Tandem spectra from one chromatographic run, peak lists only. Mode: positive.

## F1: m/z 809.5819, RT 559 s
115.109 59
117.088 90
173.152 100
175.130 29
231.193 43
233.177 32
283.260 53
327.248 23
328.254 21
337.106 59
341.262 24
350.163 24
365.132 78
429.282 27
791.601 24
801.606 24
805.539 25
807.529 31

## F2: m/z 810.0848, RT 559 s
115.073 26
115.111 54
117.089 34
129.054 32
141.914 21
173.150 68
231.194 49
233.171 21
283.261 100
341.266 39
365.135 59
366.132 36
370.261 23
371.241 25
485.345 23
601.446 23
636.457 21
807.110 30

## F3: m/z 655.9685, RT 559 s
115.110 33
117.090 40
133.082 20
141.112 21
173.151 100
231.193 36
233.173 24
241.196 27
269.716 25
298.739 24
327.759 26
337.103 42
338.111 30
356.776 29
365.137 46
385.806 20
652.423 26
653.426 28

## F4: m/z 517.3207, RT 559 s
105.032 18
106.037 8
113.099 6
123.042 6
177.088 100
178.092 16
251.044 48
252.056 7
255.123 8
266.265 6
323.148 7
331.182 6
377.185 96
378.190 25
379.206 6
395.201 6
478.315 8
499.223 10

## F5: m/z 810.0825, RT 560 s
115.109 97
117.092 67
173.152 100
174.156 27
177.094 22
201.111 21
231.200 43
232.199 21
233.172 58
283.262 88
341.273 29
349.257 21
365.132 30
429.274 26
541.374 22
801.099 25
801.608 45
807.521 32

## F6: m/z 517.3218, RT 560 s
92.978 4
105.033 16
177.088 100
178.091 19
251.045 28
252.048 12
269.248 4
330.245 6
347.200 5
356.197 5
365.132 9
377.186 80
378.189 19
395.187 7
429.317 5
432.731 7
477.309 8
478.330 5

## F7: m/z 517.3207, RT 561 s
96.053 5
105.032 29
123.041 5
143.018 6
152.080 5
163.081 6
177.089 100
178.092 8
233.032 6
251.045 35
323.284 9
337.109 6
337.146 7
377.187 65
378.186 21
379.196 6
500.267 7
515.437 6

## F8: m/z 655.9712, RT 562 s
117.086 54
141.112 73
173.151 77
174.158 46
231.192 65
234.172 77
269.714 50
283.263 54
309.272 88
337.103 100
338.104 69
365.131 75
414.822 63
652.463 48
652.518 60
653.424 52
653.520 90
653.984 62

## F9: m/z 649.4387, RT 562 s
173.150 6
175.132 8
231.191 7
233.169 7
283.263 8
297.275 5
309.269 5
313.276 8
314.278 7
337.103 100
338.105 21
355.277 6
373.295 6
575.503 5
593.512 6
594.512 7
611.519 7
647.452 8

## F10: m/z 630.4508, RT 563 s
101.058 8
111.043 10
129.054 8
215.125 8
255.192 16
281.242 5
341.266 100
342.269 25
343.270 4
469.316 7
470.325 5
487.325 7
488.330 5
613.464 30
614.468 16
615.472 4

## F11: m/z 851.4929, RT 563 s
115.110 36
125.096 48
173.153 73
215.123 38
217.180 43
233.173 36
270.721 44
283.264 59
307.266 44
323.286 40
337.102 76
338.120 100
356.779 43
365.135 94
706.393 40
815.076 43
815.545 38
849.565 86

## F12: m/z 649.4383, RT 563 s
101.062 4
173.152 6
200.210 4
283.251 5
313.263 5
337.101 100
338.103 17
356.284 4
611.514 6
646.510 6
646.599 5
647.442 5

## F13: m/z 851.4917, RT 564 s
95.085 41
122.075 34
133.101 41
173.153 37
242.146 34
261.202 36
270.721 37
283.260 52
301.207 44
311.292 69
337.101 47
365.135 52
386.261 36
508.510 36
557.626 44
597.823 37
807.997 56
849.565 100

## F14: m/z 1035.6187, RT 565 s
101.054 35
129.053 31
145.096 34
419.870 34
510.318 31
584.285 31
591.980 31
695.395 92
696.386 46
709.413 35
710.425 35
763.450 100
806.095 37
909.521 87
910.528 39
1014.679 49
1031.707 55
1032.683 42

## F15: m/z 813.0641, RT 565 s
115.109 20
117.089 17
129.052 8
173.151 28
231.192 15
233.173 8
283.257 10
323.110 9
341.267 10
362.156 13
365.134 31
366.137 10
377.192 13
809.617 100
809.679 9
810.115 99
810.618 63
811.112 43

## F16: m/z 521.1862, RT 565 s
105.032 23
109.066 22
160.125 24
163.077 24
174.955 28
177.094 24
178.095 27
268.153 26
323.213 22
324.289 27
364.173 24
377.198 24
378.190 32
477.311 23
478.306 23
505.464 26
519.402 100
519.508 27

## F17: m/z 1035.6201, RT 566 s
130.052 67
193.089 47
226.122 40
341.261 35
342.263 44
345.276 37
369.145 42
563.354 42
649.483 39
686.466 40
709.418 61
763.462 67
764.452 53
909.521 68
910.525 100
1031.383 46
1031.711 39
1032.705 74

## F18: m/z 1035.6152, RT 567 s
95.049 42
101.056 42
111.046 100
129.061 42
243.934 46
496.288 44
549.352 44
563.356 50
624.869 54
695.418 96
709.415 81
710.419 67
893.651 44
910.523 65
957.706 46
1017.429 44
1031.707 77
1032.717 75

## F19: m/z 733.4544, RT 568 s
117.088 58
187.072 56
189.090 64
195.098 51
205.082 74
207.105 38
234.080 70
251.088 38
255.231 56
261.071 52
279.077 50
280.086 39
297.094 51
411.215 43
421.232 43
730.534 86
730.649 54
731.530 100

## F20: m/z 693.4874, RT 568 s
117.068 19
117.089 30
173.151 100
231.193 37
243.096 19
255.227 26
295.145 24
349.257 19
351.182 21
355.284 29
365.133 50
381.102 21
679.453 24
685.022 24
685.519 27
690.501 22
690.602 32
691.207 31

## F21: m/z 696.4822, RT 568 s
115.110 5
117.090 13
159.131 4
173.151 17
269.720 6
311.213 5
337.106 8
357.290 5
366.129 5
371.241 11
381.106 7
400.293 5
685.017 13
685.513 7
687.984 6
693.528 100
694.030 85
694.533 40

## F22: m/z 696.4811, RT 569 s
115.109 8
117.090 8
173.150 18
175.130 6
231.194 6
233.173 8
281.245 5
283.263 5
298.737 6
309.275 8
381.101 7
382.112 5
685.013 13
685.511 11
686.012 6
693.528 79
694.030 100
694.533 42

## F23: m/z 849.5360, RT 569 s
115.112 29
129.056 23
141.113 35
216.133 23
216.925 23
283.258 100
298.728 23
307.272 24
365.127 28
509.304 79
509.851 24
530.893 26
577.367 28
723.425 41
815.102 26
845.631 27
846.614 38
847.551 34

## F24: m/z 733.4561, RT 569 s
187.068 48
205.082 67
217.082 46
233.077 81
233.175 87
235.092 54
239.087 61
255.232 90
279.086 54
337.102 48
353.152 49
421.246 46
505.282 43
541.382 45
561.334 43
730.517 100
730.656 49
731.533 54

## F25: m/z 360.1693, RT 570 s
105.032 35
163.074 100
164.077 16

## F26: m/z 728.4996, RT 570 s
189.089 41
205.084 31
207.099 29
233.080 48
234.085 23
261.073 19
279.083 28
337.102 60
353.155 100
354.161 30
409.218 31
465.277 33
539.353 47
540.362 37
595.418 40
596.421 20
651.481 18
666.525 32

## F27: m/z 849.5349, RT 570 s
107.083 15
163.143 14
189.156 15
192.066 16
283.260 100
284.265 22
337.104 23
343.273 15
357.757 17
495.292 19
510.301 19
563.348 15
597.279 20
709.420 15
723.442 27
845.618 27
846.614 25
847.618 18

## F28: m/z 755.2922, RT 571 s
95.051 17
192.060 15
221.089 19
233.081 17
238.189 18
264.134 16
287.166 17
337.104 21
339.252 17
365.134 100
366.137 43
377.233 27
483.300 15
734.349 45
735.346 28
751.509 17
752.489 21
753.591 16

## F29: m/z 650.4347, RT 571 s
105.032 24
177.089 88
178.091 12
255.226 8
311.292 100
312.295 22
337.102 82
338.105 13
377.193 40
378.195 7
511.398 18
512.395 5
513.408 5
633.440 6
648.577 5

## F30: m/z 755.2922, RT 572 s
169.158 23
224.084 20
233.075 22
233.178 20
309.290 28
337.306 21
365.133 100
366.133 50
367.756 21
377.203 22
484.303 23
651.477 21
734.339 24
735.341 23
736.342 25
751.618 25
752.571 28
753.584 24

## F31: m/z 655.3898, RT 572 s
105.034 44
177.090 42
185.131 30
226.953 28
233.171 25
309.274 52
311.290 24
312.296 32
313.302 27
337.103 100
338.103 95
339.110 22
341.260 23
355.278 29
513.423 23
635.434 21
639.602 24
653.528 26

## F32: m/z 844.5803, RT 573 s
101.059 23
111.042 35
129.054 24
179.104 17
243.189 17
255.192 19
341.268 100
542.366 23
555.382 41
558.286 26
577.371 28
683.421 18
701.447 41
723.424 38
827.583 41
840.647 24
841.600 16
842.168 24

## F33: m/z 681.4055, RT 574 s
337.102 60
338.106 12
365.134 100
366.135 24
367.142 6

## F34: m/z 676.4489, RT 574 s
105.032 14
177.089 47
178.092 8
337.102 51
337.308 25
338.105 6
338.312 21
365.134 100
366.139 17
377.195 10
465.353 7
537.413 7
659.444 6
660.450 5

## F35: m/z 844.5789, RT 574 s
101.057 23
111.041 55
129.053 21
215.125 37
341.264 100
342.269 21
365.134 17
429.249 15
509.309 22
555.387 53
556.389 19
577.366 22
683.435 17
684.442 20
701.443 25
723.431 21
827.583 77
828.593 35

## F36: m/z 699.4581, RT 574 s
115.110 8
231.194 4
309.277 7
696.007 71
696.510 100
697.010 42
697.407 5
697.514 16

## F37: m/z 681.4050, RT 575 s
173.152 4
177.089 7
178.093 5
231.193 5
337.103 57
338.106 13
338.308 5
365.134 100
366.138 26
367.139 6

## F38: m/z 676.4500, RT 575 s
105.031 12
123.043 5
177.089 68
178.091 11
281.245 5
283.260 7
309.273 4
337.102 52
337.308 64
338.108 6
338.312 12
365.133 100
366.137 17
377.192 29
378.198 5
465.352 9
537.414 12
659.453 7

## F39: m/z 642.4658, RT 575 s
135.080 13
161.058 26
163.073 18
181.049 17
207.063 35
213.074 25
229.068 19
235.058 14
253.068 72
309.131 100
310.132 16
327.144 48
383.203 77
384.210 27
439.263 25
455.333 29
495.327 15
551.387 14

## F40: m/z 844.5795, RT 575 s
111.042 63
115.108 37
129.051 62
198.150 22
215.125 47
341.263 100
411.231 22
509.307 35
510.316 29
555.385 80
556.381 20
577.363 21
723.439 52
827.587 75
828.592 41
841.116 22
841.659 22
842.122 23

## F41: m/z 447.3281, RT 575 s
113.131 8
121.029 7
135.000 7
141.115 7
149.021 100
150.024 10
151.025 12
155.173 6
163.067 6
163.126 7
168.030 6
226.942 6
253.187 6
289.174 7
359.993 7
365.130 28
366.132 7
400.261 6

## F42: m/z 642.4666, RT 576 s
135.077 17
161.057 27
163.074 20
181.048 23
207.063 26
213.074 36
235.056 36
253.069 100
309.131 80
325.199 16
327.142 55
383.203 93
384.206 26
439.268 74
455.334 36
495.325 24
551.395 15
642.468 17

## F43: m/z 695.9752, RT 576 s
115.112 7
117.089 6
173.151 15
231.192 6
233.173 4
685.013 10
685.514 5
686.021 6
687.496 6
693.528 100
694.031 75

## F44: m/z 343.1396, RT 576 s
104.932 5
105.032 39
106.035 10
129.051 4
152.053 4
161.095 4
163.074 100
164.080 15
227.165 5
309.168 5
327.073 6
328.088 5

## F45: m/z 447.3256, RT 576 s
121.027 12
149.021 100
150.026 10
365.131 10

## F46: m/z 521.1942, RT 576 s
98.979 27
106.029 26
107.966 25
157.155 25
177.089 100
179.097 31
205.109 29
214.158 29
221.098 26
241.150 25
279.134 30
321.174 32
379.196 35
383.260 27
420.286 34
436.336 30
477.320 27
519.313 27

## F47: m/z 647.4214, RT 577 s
123.076 17
139.072 21
167.070 21
213.072 14
222.154 11
237.065 13
253.076 12
255.232 11
265.082 10
285.863 9
310.136 15
337.102 100
338.105 15
341.261 10
397.307 10
455.336 26
456.335 11
645.468 15

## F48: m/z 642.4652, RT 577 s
105.068 22
135.079 39
161.059 32
163.073 23
181.047 46
207.066 35
213.073 43
235.055 37
253.068 95
309.133 94
310.134 40
327.140 83
328.143 28
383.205 100
439.267 58
440.268 43
455.333 31
495.326 33

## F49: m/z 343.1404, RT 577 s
105.031 45
106.035 4
107.968 5
160.206 4
163.073 100
164.076 15
183.140 4
195.114 4
231.163 4
302.109 5
309.210 4
327.069 8
341.192 4
341.270 9

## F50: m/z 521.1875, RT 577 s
106.043 100
112.998 75
139.147 86
147.117 79
149.038 93
177.089 71
230.152 89
265.150 89
265.963 82
266.930 79
293.177 82
369.309 86
379.287 86
399.168 75
469.330 79
478.310 93
479.396 93
519.372 82

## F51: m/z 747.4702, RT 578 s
117.090 28
159.078 28
161.095 23
173.153 34
182.076 28
205.083 96
233.076 48
251.088 100
252.095 25
269.100 43
270.105 26
311.290 33
381.227 29
382.223 43
744.386 27
744.540 84
745.533 26
745.666 29

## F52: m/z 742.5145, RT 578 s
131.084 17
133.100 16
178.087 12
187.072 19
205.085 100
233.076 22
251.092 60
252.093 12
269.101 80
270.098 14
309.274 13
329.120 12
381.223 35
493.344 12
553.370 36
587.447 13
740.551 13
742.523 23

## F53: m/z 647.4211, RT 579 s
121.063 16
149.060 15
167.066 10
181.050 8
213.072 40
232.087 11
255.231 14
283.260 9
337.102 100
343.208 10
344.206 9
387.250 10
455.334 23
456.340 16
567.443 9
568.448 9
603.446 11
645.471 10

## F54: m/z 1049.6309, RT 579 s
329.242 79
509.314 67
709.405 79
710.425 61
711.407 42
723.412 61
777.471 88
923.544 100
924.534 100
971.562 61
971.803 61
973.732 64
1045.717 85
1047.323 64

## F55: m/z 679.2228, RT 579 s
337.103 53
338.108 12
365.134 100
366.136 22
367.139 5

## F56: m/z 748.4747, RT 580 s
105.069 56
133.098 36
147.077 40
177.090 58
205.087 33
251.090 100
260.127 33
269.244 51
309.274 38
311.274 52
327.761 34
337.120 41
381.218 41
744.544 82
744.662 58
745.540 56
746.025 37
746.651 68

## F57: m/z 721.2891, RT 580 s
105.032 100
173.151 59
177.089 70
178.093 27
231.189 52
233.181 39
283.263 51
284.259 30
298.741 48
331.189 27
365.132 35
366.134 37
381.104 57
382.112 36
458.816 29
480.465 27
686.227 28
717.038 27

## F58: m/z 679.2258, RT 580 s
337.103 49
338.104 9
365.134 100
366.137 16

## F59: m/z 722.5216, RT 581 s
173.151 55
176.151 25
181.125 24
231.194 34
233.175 37
250.141 50
283.260 83
294.129 35
337.104 31
338.117 37
381.104 82
383.118 24
718.027 24
719.654 25
720.224 27
720.512 37
720.548 38
720.635 100

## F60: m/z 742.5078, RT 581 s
159.077 26
187.075 22
205.085 38
206.089 29
251.089 57
269.098 100
270.101 24
290.143 23
308.146 37
309.150 22
309.280 28
323.292 20
326.156 26
381.226 69
438.279 20
441.246 31
553.367 32
665.503 25

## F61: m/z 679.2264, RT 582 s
337.102 60
338.105 10
365.134 100
366.135 30

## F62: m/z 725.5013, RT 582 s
115.109 15
117.089 10
173.151 25
174.156 13
250.141 26
283.259 10
337.103 25
347.276 12
365.133 17
381.106 20
512.362 14
714.035 14
721.315 19
722.325 44
722.553 100
723.052 70
723.318 21
723.556 54

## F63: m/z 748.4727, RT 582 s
122.070 29
173.155 40
187.076 51
205.085 60
215.067 39
223.091 36
233.076 31
251.090 36
269.242 40
309.276 34
403.204 47
515.324 36
516.337 30
744.539 81
744.674 44
745.544 100
746.539 47
746.653 80

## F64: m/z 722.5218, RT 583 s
115.110 64
117.089 77
173.150 88
177.091 35
208.131 32
231.195 35
232.189 30
233.180 34
250.138 47
269.717 35
283.260 100
365.134 36
381.108 57
399.182 29
714.035 44
714.544 30
715.037 37
720.644 51

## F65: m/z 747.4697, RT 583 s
131.082 24
133.064 29
161.096 24
169.061 24
177.091 37
189.085 24
205.082 46
215.070 53
216.069 27
233.079 39
269.098 53
269.249 28
270.105 25
309.281 41
311.292 25
382.231 28
744.540 100
745.548 72

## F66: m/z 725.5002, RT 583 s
115.110 12
117.093 6
173.148 13
231.193 9
233.174 9
283.255 8
337.101 10
347.282 5
365.134 7
366.134 6
381.107 8
521.208 6
721.313 10
722.320 21
722.550 84
723.053 100
723.323 10
723.555 47

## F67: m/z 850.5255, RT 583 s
105.031 24
177.090 97
178.093 15
231.198 15
283.263 17
311.292 100
312.294 15
324.271 14
377.192 27
378.194 15
383.163 15
509.305 48
511.398 30
545.232 13
577.300 17
723.435 18
833.519 12
846.630 12

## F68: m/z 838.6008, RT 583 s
115.110 100
117.088 49
141.111 48
173.147 43
175.132 64
214.156 30
290.235 30
291.075 66
293.194 30
309.277 51
311.294 33
407.300 31
541.121 99
542.117 78
834.701 42
835.543 49
836.567 44
836.628 54

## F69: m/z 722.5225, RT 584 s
115.111 37
117.089 70
173.152 75
231.194 77
233.169 32
283.260 39
284.264 26
289.225 34
337.102 28
345.131 26
365.138 33
381.109 78
382.106 28
714.039 93
714.532 34
716.517 35
720.549 25
720.630 100

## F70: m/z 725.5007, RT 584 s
115.110 11
117.089 15
173.152 24
214.154 5
231.192 9
337.104 17
338.105 6
365.138 8
381.104 8
714.041 9
714.544 6
721.319 10
722.061 7
722.319 19
722.550 100
723.055 96
723.330 6
723.556 51

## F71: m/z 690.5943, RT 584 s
107.968 12
197.133 12
207.201 12
230.143 11
255.229 100
256.232 21
283.260 24
297.281 16
309.281 16
310.277 15
311.292 18
365.134 44
366.133 18
367.181 13
679.511 14
687.526 19
688.014 22
688.643 20

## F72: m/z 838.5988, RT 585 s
115.113 92
117.089 87
157.123 53
159.137 46
173.153 100
174.156 47
233.170 45
309.277 46
318.163 43
346.166 67
365.132 70
541.123 55
542.113 74
821.426 51
834.691 45
835.563 87
836.566 43
836.710 50

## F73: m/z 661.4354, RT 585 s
117.090 19
151.074 17
207.060 27
225.074 23
226.076 19
255.224 20
269.248 61
270.253 19
281.247 36
283.259 100
285.260 22
309.272 27
337.102 18
365.133 36
468.330 27
469.343 20
659.511 20
659.599 17

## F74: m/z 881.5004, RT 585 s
105.033 90
117.092 41
177.088 100
178.092 39
309.282 47
337.304 84
338.099 32
377.189 34
378.188 45
379.194 38
545.235 68
599.281 39
599.458 41
877.584 32
878.582 32
878.705 31
879.592 35
879.732 52

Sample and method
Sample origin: Homo sapiens
Mass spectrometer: maXis
Material: skin swab
Data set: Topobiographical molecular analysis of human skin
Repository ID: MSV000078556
